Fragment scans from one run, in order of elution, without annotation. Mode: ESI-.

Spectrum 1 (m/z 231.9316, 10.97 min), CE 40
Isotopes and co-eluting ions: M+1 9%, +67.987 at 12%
<masses>70.932 99.926 136.017 157.170 168.005 216.917</masses>
<heights>26.0 100.0 28.6 27.0 25.6 28.4</heights>

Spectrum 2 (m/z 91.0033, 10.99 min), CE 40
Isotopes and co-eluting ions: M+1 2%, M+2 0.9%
<masses>50.823 65.014 68.717</masses>
<heights>50.0 100.0 55.8</heights>

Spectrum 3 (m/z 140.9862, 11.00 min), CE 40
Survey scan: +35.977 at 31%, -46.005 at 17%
<masses>82.954 83.025 92.084 97.060 127.009</masses>
<heights>83.3 99.5 72.9 100.0 50.4</heights>

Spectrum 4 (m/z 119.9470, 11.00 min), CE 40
<masses>59.013 61.988</masses>
<heights>3.0 100.0</heights>

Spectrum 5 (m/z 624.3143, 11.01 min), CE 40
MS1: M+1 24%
<masses>61.075 72.992 106.898 112.986 186.027 256.996 356.090 405.803</masses>
<heights>70.7 72.9 78.3 100.0 83.6 74.5 77.1 97.0</heights>

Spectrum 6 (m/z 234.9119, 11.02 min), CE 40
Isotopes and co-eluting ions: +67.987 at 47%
<masses>76.109 92.085 128.913 138.930 160.910 180.062</masses>
<heights>74.7 100.0 75.7 97.3 68.8 80.2</heights>

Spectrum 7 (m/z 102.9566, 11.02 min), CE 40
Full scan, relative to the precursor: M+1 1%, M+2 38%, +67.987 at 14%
<masses>59.013 61.988 74.962 89.056 92.085</masses>
<heights>100.0 12.3 38.6 7.9 9.9</heights>

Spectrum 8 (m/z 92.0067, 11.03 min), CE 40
<masses>50.003 64.006 65.014</masses>
<heights>1.4 1.0 100.0</heights>

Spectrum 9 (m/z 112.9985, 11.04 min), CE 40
<masses>68.995 84.990</masses>
<heights>100.0 1.0</heights>

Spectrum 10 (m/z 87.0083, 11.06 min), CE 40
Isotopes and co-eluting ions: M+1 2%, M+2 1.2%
<masses>59.013 62.836 67.653 80.664 87.008</masses>
<heights>6.9 5.1 4.7 4.9 100.0</heights>

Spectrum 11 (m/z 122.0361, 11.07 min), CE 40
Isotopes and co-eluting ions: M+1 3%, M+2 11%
<masses>61.988 88.125 92.084 94.980 122.036</masses>
<heights>100.0 8.9 11.6 9.1 19.2</heights>

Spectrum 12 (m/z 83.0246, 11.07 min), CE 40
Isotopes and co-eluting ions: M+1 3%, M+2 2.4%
<masses>68.001 83.025</masses>
<heights>2.7 100.0</heights>

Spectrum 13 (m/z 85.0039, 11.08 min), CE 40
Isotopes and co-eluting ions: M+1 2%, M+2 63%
<masses>54.067 57.993 85.004</masses>
<heights>1.1 6.4 100.0</heights>

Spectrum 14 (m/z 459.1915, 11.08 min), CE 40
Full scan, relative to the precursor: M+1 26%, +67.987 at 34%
<masses>74.104 257.071 285.065 413.185 441.945</masses>
<heights>13.8 31.7 56.3 100.0 16.3</heights>

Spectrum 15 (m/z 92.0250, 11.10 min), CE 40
<masses>65.014 92.025</masses>
<heights>100.0 65.2</heights>

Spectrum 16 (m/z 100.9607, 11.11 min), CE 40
<masses>58.928 59.013 69.959 72.993 73.029 100.961</masses>
<heights>1.0 1.6 1.0 1.2 3.8 100.0</heights>

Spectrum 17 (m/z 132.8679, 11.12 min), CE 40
<masses>78.959 82.935 96.969 132.868</masses>
<heights>1.4 1.1 4.5 100.0</heights>

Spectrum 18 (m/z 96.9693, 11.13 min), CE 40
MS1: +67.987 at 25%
<masses>78.959 96.969</masses>
<heights>100.0 17.4</heights>

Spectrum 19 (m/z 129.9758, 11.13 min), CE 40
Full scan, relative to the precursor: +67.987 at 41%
<masses>61.988 65.014 89.014</masses>
<heights>100.0 3.0 2.3</heights>

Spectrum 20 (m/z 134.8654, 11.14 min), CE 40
<masses>65.014 134.866</masses>
<heights>1.0 100.0</heights>

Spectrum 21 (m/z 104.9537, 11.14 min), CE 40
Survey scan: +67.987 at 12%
<masses>76.958 92.085</masses>
<heights>77.2 100.0</heights>

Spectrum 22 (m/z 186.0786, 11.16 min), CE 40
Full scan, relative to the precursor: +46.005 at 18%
<masses>67.001 92.083 112.892 142.066</masses>
<heights>21.4 27.0 30.5 100.0</heights>

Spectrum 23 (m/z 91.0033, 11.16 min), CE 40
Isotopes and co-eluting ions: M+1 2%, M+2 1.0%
<masses>59.024 65.014 70.602 77.490</masses>
<heights>68.2 100.0 68.1 68.1</heights>

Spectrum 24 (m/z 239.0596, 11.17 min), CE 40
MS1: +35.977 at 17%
<masses>53.032 74.990 91.022 92.067 93.001 102.957 148.839 149.010 170.075 206.997 223.029 224.028</masses>
<heights>1.5 10.4 11.9 1.5 11.9 2.9 1.6 8.6 1.4 1.9 100.0 2.2</heights>

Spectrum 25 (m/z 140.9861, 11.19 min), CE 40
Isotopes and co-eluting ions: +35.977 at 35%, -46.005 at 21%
<masses>82.954 83.025 92.082 92.086 97.060 111.064</masses>
<heights>29.5 68.6 38.8 100.0 44.9 25.8</heights>

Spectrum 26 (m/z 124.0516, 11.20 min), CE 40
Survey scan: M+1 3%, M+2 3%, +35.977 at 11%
<masses>122.647 123.902 124.052</masses>
<heights>25.2 100.0 28.6</heights>

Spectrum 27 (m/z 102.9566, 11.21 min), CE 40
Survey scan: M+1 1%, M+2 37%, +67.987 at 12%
<masses>50.896 57.034 59.013 61.988 74.961 77.028 89.926 92.082 92.087</masses>
<heights>6.4 8.1 100.0 11.5 27.9 6.1 8.9 11.9 8.4</heights>

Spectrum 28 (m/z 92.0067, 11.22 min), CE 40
<masses>64.019 65.014</masses>
<heights>1.2 100.0</heights>

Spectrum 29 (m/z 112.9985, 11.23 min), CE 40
<masses>68.995 84.990</masses>
<heights>100.0 1.4</heights>

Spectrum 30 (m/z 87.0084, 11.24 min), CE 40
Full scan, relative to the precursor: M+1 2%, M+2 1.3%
<masses>51.338 57.401 87.008</masses>
<heights>6.4 7.5 100.0</heights>

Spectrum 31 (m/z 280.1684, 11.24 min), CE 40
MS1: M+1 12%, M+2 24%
<masses>50.929 92.085 171.173 260.095</masses>
<heights>45.9 100.0 53.8 55.0</heights>

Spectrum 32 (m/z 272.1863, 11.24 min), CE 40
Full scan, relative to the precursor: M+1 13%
<masses>83.971 105.434 108.145 139.326 148.947 156.470 246.699</masses>
<heights>85.4 100.0 85.5 92.1 92.1 87.7 92.6</heights>

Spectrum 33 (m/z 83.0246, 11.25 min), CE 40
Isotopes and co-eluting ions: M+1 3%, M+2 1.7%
<masses>62.029 66.959 68.001 83.025</masses>
<heights>0.5 0.5 0.8 100.0</heights>

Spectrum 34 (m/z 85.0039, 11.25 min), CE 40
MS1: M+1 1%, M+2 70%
<masses>57.993 61.907 69.939 73.015 85.004</masses>
<heights>6.6 1.1 1.2 1.1 100.0</heights>

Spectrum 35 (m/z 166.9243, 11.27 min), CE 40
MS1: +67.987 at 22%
<masses>77.993 92.084 110.935 138.930 158.860</masses>
<heights>6.8 9.5 32.1 100.0 7.0</heights>

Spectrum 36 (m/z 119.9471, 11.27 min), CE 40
<masses>61.988 83.884</masses>
<heights>100.0 2.7</heights>

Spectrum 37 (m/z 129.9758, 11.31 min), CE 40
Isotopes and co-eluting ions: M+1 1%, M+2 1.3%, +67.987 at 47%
<masses>61.988 65.014 74.109</masses>
<heights>100.0 1.8 1.9</heights>

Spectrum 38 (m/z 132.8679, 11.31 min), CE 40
<masses>65.076 67.029 91.030 92.081 92.086 96.970 106.041 132.868</masses>
<heights>1.0 0.9 1.2 1.4 2.7 1.7 1.5 100.0</heights>

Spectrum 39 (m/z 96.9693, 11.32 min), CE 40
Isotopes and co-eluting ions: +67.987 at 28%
<masses>78.959 96.969</masses>
<heights>100.0 15.8</heights>

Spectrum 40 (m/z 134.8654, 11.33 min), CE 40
<masses>52.033 92.086 134.866</masses>
<heights>0.8 1.3 100.0</heights>

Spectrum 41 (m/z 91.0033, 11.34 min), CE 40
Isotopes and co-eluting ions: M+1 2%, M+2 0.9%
<masses>56.350 65.014</masses>
<heights>76.2 100.0</heights>

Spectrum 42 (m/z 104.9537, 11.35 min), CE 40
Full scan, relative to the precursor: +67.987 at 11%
<masses>76.958 84.063 95.877</masses>
<heights>100.0 55.3 58.2</heights>

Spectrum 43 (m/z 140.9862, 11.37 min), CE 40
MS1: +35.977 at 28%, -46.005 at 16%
<masses>82.954 83.024 92.084 127.992</masses>
<heights>51.5 77.0 100.0 45.5</heights>

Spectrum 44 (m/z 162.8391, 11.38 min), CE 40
<masses>82.041 94.980 118.993 121.052 162.839</masses>
<heights>11.2 10.4 72.9 38.2 100.0</heights>

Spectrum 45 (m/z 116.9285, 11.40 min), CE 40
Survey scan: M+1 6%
<masses>65.014 71.050 89.015 90.009 90.018 99.926 116.929</masses>
<heights>8.2 6.4 26.6 16.4 8.3 31.7 100.0</heights>

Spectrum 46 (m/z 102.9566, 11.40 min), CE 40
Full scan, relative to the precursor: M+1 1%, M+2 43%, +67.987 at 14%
<masses>57.034 59.013 74.961 102.957</masses>
<heights>18.0 100.0 13.4 10.2</heights>

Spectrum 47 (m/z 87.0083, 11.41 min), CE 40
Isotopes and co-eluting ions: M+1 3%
<masses>51.976 60.896 61.055 61.946 62.044 64.909 65.022 67.992 74.981 78.092 82.940 85.111 87.008</masses>
<heights>4.2 4.1 3.5 3.7 3.9 4.6 4.2 4.0 4.5 3.6 3.8 4.1 100.0</heights>

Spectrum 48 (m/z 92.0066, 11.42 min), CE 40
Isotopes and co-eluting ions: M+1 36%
<masses>50.003 65.014</masses>
<heights>1.3 100.0</heights>

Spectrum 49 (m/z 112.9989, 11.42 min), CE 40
<masses>68.995 84.990</masses>
<heights>100.0 1.2</heights>

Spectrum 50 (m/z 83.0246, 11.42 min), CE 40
<masses>68.001 83.025</masses>
<heights>0.7 100.0</heights>

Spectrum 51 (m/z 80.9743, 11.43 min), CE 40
<masses>51.074 52.951 56.074 60.994 68.071 73.018</masses>
<heights>98.4 98.0 83.9 83.2 100.0 99.4</heights>

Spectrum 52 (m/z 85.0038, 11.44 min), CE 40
<masses>57.993 85.004</masses>
<heights>2.1 100.0</heights>

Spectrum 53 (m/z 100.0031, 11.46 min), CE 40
<masses>72.008 72.993 100.004</masses>
<heights>4.3 7.2 100.0</heights>

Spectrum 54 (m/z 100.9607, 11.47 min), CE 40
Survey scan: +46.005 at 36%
<masses>57.034 59.013 92.084 100.961</masses>
<heights>0.8 1.1 3.3 100.0</heights>

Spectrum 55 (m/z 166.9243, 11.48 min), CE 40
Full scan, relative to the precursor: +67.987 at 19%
<masses>78.103 92.082 92.087 110.935 119.887 138.929 149.076</masses>
<heights>11.9 22.3 15.8 20.3 11.0 100.0 12.3</heights>

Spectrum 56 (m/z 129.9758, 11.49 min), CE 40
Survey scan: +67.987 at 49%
<masses>61.988 92.085</masses>
<heights>100.0 2.0</heights>

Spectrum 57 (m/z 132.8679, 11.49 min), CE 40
<masses>68.995 96.969 132.868</masses>
<heights>1.3 1.2 100.0</heights>

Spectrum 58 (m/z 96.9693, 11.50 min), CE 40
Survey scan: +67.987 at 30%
<masses>78.959 96.969</masses>
<heights>100.0 16.9</heights>

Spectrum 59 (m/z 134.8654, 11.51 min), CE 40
<masses>92.085 100.098 134.866</masses>
<heights>4.3 0.9 100.0</heights>

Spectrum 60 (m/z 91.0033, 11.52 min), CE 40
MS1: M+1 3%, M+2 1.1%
<masses>63.611 74.700 74.806 88.216</masses>
<heights>92.7 97.4 96.6 100.0</heights>

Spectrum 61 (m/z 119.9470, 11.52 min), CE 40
<masses>61.988 65.014 92.084</masses>
<heights>100.0 2.9 3.7</heights>

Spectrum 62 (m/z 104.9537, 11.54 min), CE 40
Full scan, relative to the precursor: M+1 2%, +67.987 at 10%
<masses>57.833 60.674 62.547 94.144</masses>
<heights>70.7 88.8 84.4 100.0</heights>

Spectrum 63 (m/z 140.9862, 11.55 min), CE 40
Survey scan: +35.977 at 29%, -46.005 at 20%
<masses>72.993 82.954 88.870 92.084 97.060 99.056 110.896 112.892</masses>
<heights>69.0 100.0 54.1 91.2 84.1 82.0 58.0 82.7</heights>

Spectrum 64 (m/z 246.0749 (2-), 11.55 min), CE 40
<masses>65.736 84.506 92.084 94.610 96.960 168.212 179.808 248.794 277.216 282.352 345.963 385.707 414.962</masses>
<heights>20.0 21.7 29.1 24.4 100.0 28.1 24.7 27.9 23.8 23.4 25.1 24.7 27.5</heights>

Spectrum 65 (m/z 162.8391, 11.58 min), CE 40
<masses>94.981 118.993 121.052 162.839</masses>
<heights>8.9 58.3 11.8 100.0</heights>

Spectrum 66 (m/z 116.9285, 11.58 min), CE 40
<masses>54.972 65.014 73.029 89.014 90.009 99.926 116.929</masses>
<heights>5.4 5.5 6.0 13.2 10.4 41.9 100.0</heights>

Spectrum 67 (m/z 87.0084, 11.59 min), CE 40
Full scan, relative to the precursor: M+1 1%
<masses>63.064 65.046 77.479 81.363 82.272 87.008</masses>
<heights>6.3 6.5 6.9 8.5 7.3 100.0</heights>

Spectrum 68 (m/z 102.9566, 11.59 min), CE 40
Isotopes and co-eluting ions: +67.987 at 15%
<masses>59.013 61.019 61.988 70.053 74.962 87.925 89.925</masses>
<heights>100.0 7.1 18.1 7.4 42.2 8.2 17.0</heights>

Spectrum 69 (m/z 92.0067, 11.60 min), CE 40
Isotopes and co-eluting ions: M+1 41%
<masses>65.014</masses>
<heights>100.0</heights>

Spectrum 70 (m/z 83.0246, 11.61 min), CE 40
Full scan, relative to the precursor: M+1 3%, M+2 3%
<masses>66.959 68.001 83.025</masses>
<heights>0.9 1.5 100.0</heights>

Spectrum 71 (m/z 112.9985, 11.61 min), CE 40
<masses>68.995 84.990</masses>
<heights>100.0 2.5</heights>

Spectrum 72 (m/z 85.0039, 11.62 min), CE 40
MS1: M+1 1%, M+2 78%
<masses>57.993 85.004</masses>
<heights>5.6 100.0</heights>

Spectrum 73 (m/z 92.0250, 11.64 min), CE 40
<masses>65.014 65.998 81.971 88.047 92.025</masses>
<heights>100.0 1.0 1.1 1.0 67.5</heights>

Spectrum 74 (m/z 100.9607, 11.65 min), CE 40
<masses>55.018 59.013 73.029 88.883 92.082 92.087 100.961</masses>
<heights>1.2 0.9 1.6 0.8 2.6 0.9 100.0</heights>

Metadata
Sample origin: Canis lupus familiaris
MS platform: Thermo Q Exactive Orbitrap
Preparation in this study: Serum (100 µL) precipitated with 8:1:1 acetonitrile:methanol:acetone, dried, reconstituted in 0.1% formic acid; reversed-phase C18-PFP UHPLC, Q Exactive Orbitrap, positive and negative ESI separate injections.
Run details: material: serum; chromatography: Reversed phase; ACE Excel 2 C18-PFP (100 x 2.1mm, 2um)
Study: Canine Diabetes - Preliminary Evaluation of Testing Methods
